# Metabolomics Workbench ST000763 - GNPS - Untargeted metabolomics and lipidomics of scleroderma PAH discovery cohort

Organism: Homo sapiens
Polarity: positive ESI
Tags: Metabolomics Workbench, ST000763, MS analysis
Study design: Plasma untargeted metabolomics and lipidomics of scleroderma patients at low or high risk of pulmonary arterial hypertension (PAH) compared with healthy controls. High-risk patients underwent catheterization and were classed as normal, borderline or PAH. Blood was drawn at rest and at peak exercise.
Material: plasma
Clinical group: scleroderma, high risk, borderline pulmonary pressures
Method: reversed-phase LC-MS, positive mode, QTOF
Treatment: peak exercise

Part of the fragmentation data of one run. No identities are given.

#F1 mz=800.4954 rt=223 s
pico 59.0636 intens. 4
pico 100.1128 intens. 1
pico 113.1355 intens. 1
pico 149.0236 intens. 2
pico 150.0271 intens. 1
pico 167.0348 intens. 1
pico 184.0766 intens. 1
pico 279.1611 intens. 1
pico 280.1595 intens. 1
pico 391.2851 intens. 6
pico 392.2888 intens. 11
pico 393.2894 intens. 6
pico 740.3126 intens. 1
pico 782.4783 intens. 1
pico 782.5157 intens. 1
pico 782.5552 intens. 1
pico 783.4063 intens. 1
pico 800.4918 intens. 100

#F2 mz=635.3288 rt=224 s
pico 163.1111 intens. 2
pico 219.1733 intens. 5
pico 223.0517 intens. 2
pico 241.1920 intens. 2
pico 271.2027 intens. 1
pico 279.1122 intens. 2
pico 297.1272 intens. 2
pico 361.0891 intens. 2
pico 411.0681 intens. 1
pico 467.1409 intens. 7
pico 523.2007 intens. 14
pico 573.1809 intens. 1
pico 579.2626 intens. 17
pico 635.3234 intens. 100

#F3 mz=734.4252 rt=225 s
pico 100.1130 intens. 5
pico 184.0761 intens. 3
pico 219.1765 intens. 2
pico 327.0801 intens. 6
pico 344.1086 intens. 1
pico 391.2885 intens. 3
pico 493.2114 intens. 1
pico 523.1998 intens. 2
pico 579.2697 intens. 1
pico 609.2462 intens. 1
pico 616.1724 intens. 22
pico 635.3262 intens. 19
pico 661.4034 intens. 1
pico 674.2159 intens. 6
pico 674.3126 intens. 1
pico 717.4370 intens. 3
pico 717.4733 intens. 1
pico 734.4326 intens. 100

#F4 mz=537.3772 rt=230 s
pico 59.0624 intens. 8
pico 69.0347 intens. 5
pico 83.0494 intens. 5
pico 88.1136 intens. 6
pico 129.0569 intens. 21
pico 147.0650 intens. 6
pico 239.2420 intens. 6
pico 281.0589 intens. 14
pico 282.0551 intens. 11
pico 385.2942 intens. 95
pico 403.3053 intens. 94
pico 450.2803 intens. 6
pico 477.1401 intens. 8
pico 519.3704 intens. 6
pico 537.3827 intens. 100

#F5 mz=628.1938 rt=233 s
pico 207.0321 intens. 7
pico 223.0629 intens. 25
pico 266.9989 intens. 16
pico 281.0506 intens. 21
pico 297.0829 intens. 8
pico 341.0182 intens. 17
pico 355.0700 intens. 88
pico 371.1013 intens. 100
pico 429.0916 intens. 15
pico 445.1205 intens. 29
pico 593.1602 intens. 7
pico 611.1712 intens. 7
pico 628.1913 intens. 74

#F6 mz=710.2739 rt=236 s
pico 59.0637 intens. 3
pico 100.1119 intens. 19
pico 135.0594 intens. 2
pico 487.2024 intens. 5
pico 599.0293 intens. 4
pico 611.2826 intens. 5
pico 611.3186 intens. 12
pico 625.3491 intens. 7
pico 625.3935 intens. 3
pico 625.4211 intens. 12
pico 647.8354 intens. 2
pico 648.1238 intens. 2
pico 648.1588 intens. 4
pico 650.1068 intens. 6
pico 650.1417 intens. 6
pico 666.4156 intens. 4
pico 693.3601 intens. 3
pico 710.2750 intens. 100

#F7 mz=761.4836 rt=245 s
pico 179.1065 intens. 5
pico 219.1745 intens. 88
pico 688.3951 intens. 4
pico 744.4576 intens. 12
pico 761.4844 intens. 100

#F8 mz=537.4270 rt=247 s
pico 59.0634 intens. 20
pico 353.1863 intens. 1
pico 385.2896 intens. 1
pico 450.2678 intens. 2
pico 477.3236 intens. 3
pico 479.3768 intens. 3
pico 504.0985 intens. 3
pico 520.1447 intens. 1
pico 537.4244 intens. 100

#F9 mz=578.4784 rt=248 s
pico 100.1129 intens. 6
pico 279.1950 intens. 4
pico 307.2277 intens. 4
pico 391.3187 intens. 4
pico 419.3519 intens. 17
pico 461.3623 intens. 13
pico 479.3716 intens. 91
pico 543.4753 intens. 16
pico 561.4868 intens. 40
pico 578.4769 intens. 100

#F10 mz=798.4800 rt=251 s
pico 149.0236 intens. 19
pico 167.0339 intens. 6
pico 279.1589 intens. 9
pico 391.2839 intens. 100
pico 798.4747 intens. 38

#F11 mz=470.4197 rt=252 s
pico 83.0893 intens. 3
pico 88.1140 intens. 4
pico 100.1135 intens. 51
pico 351.2565 intens. 16
pico 352.2711 intens. 3
pico 407.3940 intens. 4
pico 410.2939 intens. 11
pico 412.4199 intens. 2
pico 421.3692 intens. 2
pico 435.3768 intens. 4
pico 453.3405 intens. 2
pico 470.4211 intens. 100

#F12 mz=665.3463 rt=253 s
pico 119.0871 intens. 12
pico 133.0646 intens. 11
pico 235.1478 intens. 6
pico 237.1646 intens. 21
pico 279.1229 intens. 4
pico 395.1819 intens. 3
pico 411.1800 intens. 9
pico 413.1999 intens. 4
pico 413.2826 intens. 2
pico 429.2043 intens. 3
pico 441.1912 intens. 10
pico 531.2805 intens. 4
pico 545.2354 intens. 6
pico 602.4351 intens. 3
pico 605.2739 intens. 3
pico 605.4362 intens. 7
pico 620.3080 intens. 3
pico 665.3479 intens. 100

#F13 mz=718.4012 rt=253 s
pico 83.0874 intens. 1
pico 100.1125 intens. 14
pico 184.0730 intens. 4
pico 185.0787 intens. 1
pico 463.3335 intens. 1
pico 464.3304 intens. 2
pico 700.5537 intens. 1
pico 718.3964 intens. 100

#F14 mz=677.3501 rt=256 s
pico 59.0633 intens. 8
pico 616.1810 intens. 9
pico 617.1796 intens. 88
pico 617.4420 intens. 5
pico 677.3441 intens. 100

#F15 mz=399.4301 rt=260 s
pico 88.0767 intens. 4
pico 88.1133 intens. 100
pico 143.0106 intens. 4
pico 199.0737 intens. 27
pico 256.9681 intens. 4
pico 299.1643 intens. 43
pico 312.3248 intens. 34
pico 381.3131 intens. 8
pico 382.3764 intens. 10
pico 399.4340 intens. 38

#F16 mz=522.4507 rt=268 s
pico 88.0772 intens. 4
pico 88.1135 intens. 39
pico 100.1153 intens. 2
pico 132.1392 intens. 14
pico 281.1752 intens. 3
pico 337.2350 intens. 2
pico 356.2418 intens. 3
pico 365.2683 intens. 4
pico 399.3147 intens. 2
pico 416.2840 intens. 6
pico 435.2635 intens. 2
pico 435.3513 intens. 33
pico 462.3133 intens. 2
pico 469.4116 intens. 2
pico 505.4265 intens. 2
pico 522.4482 intens. 100

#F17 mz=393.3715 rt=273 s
pico 57.0733 intens. 4
pico 67.0566 intens. 4
pico 71.0881 intens. 6
pico 109.1015 intens. 26
pico 113.1315 intens. 5
pico 149.0232 intens. 93
pico 150.0267 intens. 100
pico 151.0282 intens. 62
pico 167.0351 intens. 13
pico 168.0370 intens. 18
pico 169.0395 intens. 11
pico 262.1492 intens. 5
pico 280.1650 intens. 6
pico 281.1668 intens. 9
pico 310.1829 intens. 4
pico 393.3714 intens. 44

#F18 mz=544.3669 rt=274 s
pico 88.1195 intens. 4
pico 100.1145 intens. 75
pico 154.1324 intens. 5
pico 184.0807 intens. 7
pico 285.0544 intens. 4
pico 509.3456 intens. 4
pico 544.3722 intens. 100

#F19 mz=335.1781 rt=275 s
pico 57.0742 intens. 5
pico 149.0234 intens. 12
pico 159.0766 intens. 5
pico 192.0702 intens. 2
pico 205.0393 intens. 4
pico 205.0858 intens. 2
pico 213.1273 intens. 3
pico 213.1684 intens. 4
pico 215.1425 intens. 11
pico 227.0889 intens. 2
pico 239.0875 intens. 3
pico 243.1684 intens. 3
pico 243.1758 intens. 5
pico 271.2080 intens. 33
pico 277.1329 intens. 3
pico 279.1115 intens. 24
pico 283.1513 intens. 9
pico 335.1783 intens. 100

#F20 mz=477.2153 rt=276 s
pico 215.1430 intens. 10
pico 223.0513 intens. 15
pico 271.2061 intens. 15
pico 279.1145 intens. 29
pico 305.0331 intens. 16
pico 335.1772 intens. 54
pico 361.0973 intens. 38
pico 417.1602 intens. 100
pico 477.2187 intens. 7

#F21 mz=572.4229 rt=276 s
pico 83.0872 intens. 1
pico 100.1134 intens. 10
pico 215.1453 intens. 1
pico 223.0485 intens. 1
pico 279.1140 intens. 1
pico 305.0298 intens. 2
pico 305.1288 intens. 1
pico 335.1758 intens. 5
pico 361.0975 intens. 3
pico 361.1906 intens. 6
pico 414.2710 intens. 1
pico 417.1575 intens. 12
pico 417.2554 intens. 8
pico 473.2117 intens. 1
pico 473.2415 intens. 1
pico 473.3195 intens. 14
pico 512.2809 intens. 2
pico 572.4200 intens. 100

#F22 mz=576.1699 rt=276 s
pico 299.0245 intens. 7
pico 315.0600 intens. 7
pico 423.0163 intens. 4
pico 463.0515 intens. 31
pico 479.0768 intens. 81
pico 520.1063 intens. 82
pico 559.4615 intens. 6
pico 576.1696 intens. 100

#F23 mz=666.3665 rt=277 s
pico 509.1840 intens. 12
pico 565.2454 intens. 9
pico 621.3085 intens. 100
pico 666.3669 intens. 93

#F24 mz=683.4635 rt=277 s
pico 500.4444 intens. 5
pico 510.1892 intens. 7
pico 511.1908 intens. 11
pico 566.2455 intens. 6
pico 567.2542 intens. 12
pico 622.3112 intens. 17
pico 623.3162 intens. 100
pico 624.4373 intens. 8

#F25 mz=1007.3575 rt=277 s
pico 370.1887 intens. 4
pico 387.1805 intens. 4
pico 479.0922 intens. 2
pico 617.2033 intens. 7
pico 621.3060 intens. 6
pico 621.3250 intens. 4
pico 622.3262 intens. 3
pico 643.2712 intens. 4
pico 643.3026 intens. 9
pico 644.2758 intens. 10
pico 708.4059 intens. 5
pico 709.4073 intens. 11
pico 895.2195 intens. 24
pico 895.2574 intens. 10
pico 946.3351 intens. 5
pico 951.2921 intens. 23
pico 951.3206 intens. 4
pico 1007.3434 intens. 100

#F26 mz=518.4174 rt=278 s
pico 83.0902 intens. 6
pico 100.1135 intens. 53
pico 145.0996 intens. 3
pico 361.1949 intens. 7
pico 417.1586 intens. 9
pico 417.2581 intens. 4
pico 473.3206 intens. 4
pico 518.4224 intens. 100

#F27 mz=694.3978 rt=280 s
pico 74.0985 intens. 11
pico 184.0724 intens. 1
pico 509.1806 intens. 1
pico 579.5342 intens. 13
pico 621.3107 intens. 6
pico 692.1928 intens. 1
pico 694.3987 intens. 100

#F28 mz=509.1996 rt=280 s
pico 143.0855 intens. 4
pico 205.0439 intens. 9
pico 223.0529 intens. 100
pico 241.0638 intens. 14
pico 279.1155 intens. 21
pico 297.1248 intens. 10
pico 397.0606 intens. 24
pico 453.1234 intens. 98

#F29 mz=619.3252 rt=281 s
pico 619.1622 intens. 12
pico 619.1915 intens. 14
pico 619.3046 intens. 100
pico 619.3812 intens. 20
pico 619.4144 intens. 28
pico 619.4374 intens. 3

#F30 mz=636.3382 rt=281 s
pico 565.2537 intens. 4
pico 619.2892 intens. 35
pico 621.3001 intens. 100
pico 621.3259 intens. 13
